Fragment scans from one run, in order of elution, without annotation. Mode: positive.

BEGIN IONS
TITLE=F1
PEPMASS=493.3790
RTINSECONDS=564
109.100 109
138.129 93
209.164 136
226.263 95
242.304 88
335.292 97
342.692 138
351.331 91
399.784 86
405.323 999
406.331 167
407.317 141
433.321 964
433.387 95
434.321 273
435.333 114
437.655 114
437.988 86
449.376 98
450.489 91
451.326 756
452.335 260
452.424 119
453.327 107
454.508 91
455.490 88
480.501 105
491.351 119
END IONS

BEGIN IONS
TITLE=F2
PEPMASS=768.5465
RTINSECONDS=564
125.002 75
132.053 84
146.018 109
160.100 70
164.008 223
184.074 999
185.078 200
203.176 79
217.194 78
218.165 73
255.213 79
265.268 78
287.228 75
300.192 79
320.795 79
339.292 75
347.218 71
413.244 89
452.470 71
454.493 93
482.569 95
523.605 88
625.525 137
626.536 83
629.544 86
630.581 76
711.481 97
766.576 102
END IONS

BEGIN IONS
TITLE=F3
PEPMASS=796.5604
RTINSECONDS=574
120.973 184
133.101 118
153.101 124
166.147 163
174.125 136
184.074 999
185.077 122
195.013 118
207.163 130
221.135 130
317.239 147
373.128 136
403.311 149
513.400 151
517.810 134
522.702 203
523.600 120
539.619 116
590.587 151
594.754 116
602.590 201
654.534 172
654.567 141
659.598 136
734.539 122
736.564 130
737.469 319
737.522 147
END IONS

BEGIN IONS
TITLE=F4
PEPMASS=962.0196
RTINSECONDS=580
270.851 49
315.221 44
332.106 62
337.193 52
338.274 48
347.275 57
369.226 46
370.361 46
422.247 54
435.253 49
438.508 80
477.358 48
480.399 46
480.514 422
481.517 67
481.575 59
482.530 490
483.537 174
484.538 61
518.435 47
522.600 999
523.243 45
523.600 431
524.597 61
525.611 55
771.601 55
783.568 44
870.830 56
END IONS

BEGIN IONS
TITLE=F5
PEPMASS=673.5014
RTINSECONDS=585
113.133 141
118.117 144
119.086 392
120.080 149
125.129 136
191.074 175
192.111 136
195.107 149
195.117 146
255.235 157
309.273 173
329.303 131
335.210 136
335.293 128
336.229 175
339.287 136
363.279 131
376.317 139
383.333 141
392.244 149
394.362 141
487.112 133
575.496 133
577.319 230
617.507 133
642.578 170
670.533 139
673.494 999
END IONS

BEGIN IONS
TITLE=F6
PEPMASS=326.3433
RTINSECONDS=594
88.071 63
93.073 115
96.086 120
98.099 109
109.104 117
112.108 79
117.076 75
123.077 77
147.120 77
148.137 91
158.968 111
163.148 90
188.159 81
194.181 88
198.997 81
199.106 79
214.040 95
222.124 84
227.120 90
233.093 82
244.137 68
279.157 90
282.314 91
283.170 74
284.295 72
308.331 77
324.323 65
326.338 999
END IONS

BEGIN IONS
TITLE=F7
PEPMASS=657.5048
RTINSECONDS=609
100.114 165
133.085 156
167.038 131
171.119 140
177.104 147
177.167 133
215.137 137
233.168 160
264.257 142
267.296 144
269.302 137
275.344 160
292.310 142
293.263 133
303.193 131
319.226 156
321.357 147
322.250 142
363.227 142
365.146 131
421.407 190
439.404 142
455.389 151
486.723 163
623.450 131
655.489 477
655.624 149
657.507 999
END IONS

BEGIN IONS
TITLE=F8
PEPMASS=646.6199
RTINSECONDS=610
105.034 117
109.098 116
124.093 116
141.064 104
155.112 116
165.117 122
213.098 126
220.178 98
227.125 112
260.958 100
262.251 200
264.269 999
265.279 231
269.256 107
282.286 260
282.319 105
283.286 145
305.249 104
339.287 147
349.230 114
461.351 148
473.435 102
598.618 116
610.539 117
630.508 136
643.580 122
644.514 107
646.625 226
END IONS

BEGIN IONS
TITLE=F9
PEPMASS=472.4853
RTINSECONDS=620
104.977 177
132.099 131
149.099 125
151.154 107
173.056 107
187.125 131
226.141 116
226.245 114
244.264 116
265.088 116
286.309 109
287.181 179
301.141 142
320.291 129
337.970 120
339.356 153
363.337 114
397.226 129
406.406 109
429.375 153
430.310 129
447.054 131
469.390 109
469.519 179
470.369 197
470.426 177
470.538 212
472.485 999
END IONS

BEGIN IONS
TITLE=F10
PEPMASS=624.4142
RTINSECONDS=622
98.111 74
121.106 79
166.095 86
176.094 84
211.207 71
264.267 138
265.275 73
268.268 78
277.210 97
313.288 76
354.367 77
426.421 72
428.443 88
439.195 222
440.195 126
440.354 70
495.263 999
495.368 89
496.271 299
545.521 76
551.328 969
551.415 95
552.327 433
607.393 507
607.520 76
608.385 207
622.027 213
622.223 73
END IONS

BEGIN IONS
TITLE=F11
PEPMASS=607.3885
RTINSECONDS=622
134.100 157
135.110 168
161.130 160
162.995 221
165.116 185
165.927 199
167.106 224
214.123 163
268.307 221
286.315 182
293.146 188
301.216 179
307.217 174
318.310 235
324.333 328
341.920 157
363.324 177
439.200 268
466.541 182
487.498 171
492.086 160
495.263 999
496.266 232
497.282 196
521.305 196
551.328 624
551.405 177
605.577 384
END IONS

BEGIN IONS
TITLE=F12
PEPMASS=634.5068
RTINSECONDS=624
97.082 356
98.070 287
120.876 331
188.142 346
250.103 336
254.273 292
264.259 574
264.282 425
277.210 455
295.294 282
301.133 282
321.237 692
322.345 302
348.256 307
355.283 376
377.263 658
378.274 406
388.239 292
405.307 341
436.428 282
482.526 722
523.467 638
537.633 302
602.610 302
631.484 767
632.489 302
632.613 480
634.509 999
END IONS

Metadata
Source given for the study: Pseudomonas aeruginosa group
Acquired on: maXis
This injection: material: sputum culture in artificial CF medium; health: cystic fibrosis; setting: pH 85
Data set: WinCF pH Experiments
